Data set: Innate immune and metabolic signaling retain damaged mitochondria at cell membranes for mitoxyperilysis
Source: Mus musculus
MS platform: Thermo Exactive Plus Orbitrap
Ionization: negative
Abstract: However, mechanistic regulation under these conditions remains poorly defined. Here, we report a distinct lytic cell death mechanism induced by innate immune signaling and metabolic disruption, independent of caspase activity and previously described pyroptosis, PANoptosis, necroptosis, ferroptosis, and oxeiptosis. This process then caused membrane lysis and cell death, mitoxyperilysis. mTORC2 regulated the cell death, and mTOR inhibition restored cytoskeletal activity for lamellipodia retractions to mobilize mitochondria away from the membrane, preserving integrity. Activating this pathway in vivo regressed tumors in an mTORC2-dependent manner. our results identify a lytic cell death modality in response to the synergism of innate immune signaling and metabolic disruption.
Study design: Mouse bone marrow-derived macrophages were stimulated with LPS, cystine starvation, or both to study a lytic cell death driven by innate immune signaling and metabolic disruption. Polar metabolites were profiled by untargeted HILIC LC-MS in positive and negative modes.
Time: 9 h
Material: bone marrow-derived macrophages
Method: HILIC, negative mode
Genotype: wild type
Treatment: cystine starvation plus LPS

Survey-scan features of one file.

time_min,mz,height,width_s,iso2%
10.32,199.8048,1.0e5,31,-
10.32,265.0744,9.3e4,124,-
10.32,143.1076,8.3e4,151,-
10.32,506.2882,7.2e4,10,-
10.32,871.6948,6.3e4,17,-
10.32,111.0199,4.7e4,39,-
10.32,161.0819,4.5e4,27,-
10.32,843.6637,4.3e4,12,-
10.32,241.2170,3.9e4,117,-
10.36,307.1119,1.0e6,104,5
10.36,343.0885,1.8e5,19,28
10.36,97.0294,1.4e5,15,-
10.36,171.8320,1.2e5,17,-
10.36,229.1343,8.7e4,41,-
10.36,332.1282,5.6e4,12,-
10.36,335.1608,4.8e4,12,-
10.40,424.1544,5.3e5,12,-
10.40,765.5715,4.7e5,12,30
10.40,460.1308,2.1e5,12,35
10.40,789.6152,1.7e5,12,-
10.40,202.0542,1.6e5,70,-
10.40,763.5556,6.8e4,10,-
10.44,238.0307,2.7e5,66,29
10.44,751.5561,1.7e5,15,29
10.44,853.4581,1.2e5,19,97
10.44,289.1225,9.6e4,17,-
10.44,175.0974,6.8e4,27,-
10.44,775.6001,6.4e4,12,-
10.44,831.5890,5.1e4,10,-
10.44,762.5324,4.3e4,22,-
10.44,199.1702,4.1e4,122,-
10.48,61.0175,9.9e5,168,-
10.48,795.4982,7.8e5,17,63
10.48,735.5229,4.2e5,15,-
10.48,151.0611,1.6e5,32,-
10.48,759.5692,1.4e5,12,-
10.48,445.2121,1.0e5,10,-
10.48,146.0247,7.2e4,102,-
10.48,744.5693,6.5e4,12,-
10.48,274.0072,5.9e4,56,-
